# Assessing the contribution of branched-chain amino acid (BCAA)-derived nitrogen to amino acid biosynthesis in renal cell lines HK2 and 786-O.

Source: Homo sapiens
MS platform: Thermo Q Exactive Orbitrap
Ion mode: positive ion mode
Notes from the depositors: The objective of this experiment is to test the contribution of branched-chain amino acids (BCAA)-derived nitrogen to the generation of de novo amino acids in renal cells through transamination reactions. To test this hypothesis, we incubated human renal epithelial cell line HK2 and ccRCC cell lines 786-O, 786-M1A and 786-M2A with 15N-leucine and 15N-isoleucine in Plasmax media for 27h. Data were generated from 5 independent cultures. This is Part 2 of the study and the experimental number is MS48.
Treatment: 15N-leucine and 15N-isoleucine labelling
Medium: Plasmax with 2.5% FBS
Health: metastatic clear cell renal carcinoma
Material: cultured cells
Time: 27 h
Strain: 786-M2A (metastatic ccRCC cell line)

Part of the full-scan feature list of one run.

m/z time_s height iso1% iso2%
139.050 247 1.0e5 - -
462.098 247 8.6e4 - -
459.098 248 2.4e5 - -
463.093 248 9.3e4 - -
204.107 250 2.6e5 - -
370.232 250 2.1e5 - -
252.179 250 1.1e5 - -
158.096 250 9.1e4 - -
211.068 250 9.0e4 - -
174.125 251 8.0e5 12 -
173.128 251 3.9e5 - -
129.102 251 3.7e5 - -
371.229 251 3.7e5 - -
204.105 251 1.8e5 - -
216.058 251 1.3e5 - -
212.086 251 1.1e5 - -
306.253 251 1.1e5 - -
227.200 251 1.1e5 - -
323.019 251 8.5e4 - -
100.112 252 9.8e5 - -
98.984 252 5.9e5 - -
189.086 252 2.2e5 - -
204.102 252 2.0e5 - -
204.098 252 1.8e5 - -
212.084 252 1.7e5 - -
132.107 252 1.3e5 - -
204.154 253 4.8e5 - -
204.201 253 3.1e5 - -
461.095 253 2.8e5 - -
106.086 253 2.2e5 - -
204.138 253 2.2e5 - -
236.072 253 2.1e5 - -
204.146 253 2.0e5 - -
177.062 253 1.8e5 - -
212.127 253 1.4e5 - -
179.048 253 1.1e5 - -
227.102 253 1.1e5 - -
177.112 253 1.0e5 - -
117.067 253 9.0e4 - -
184.058 255 1.5e5 - -
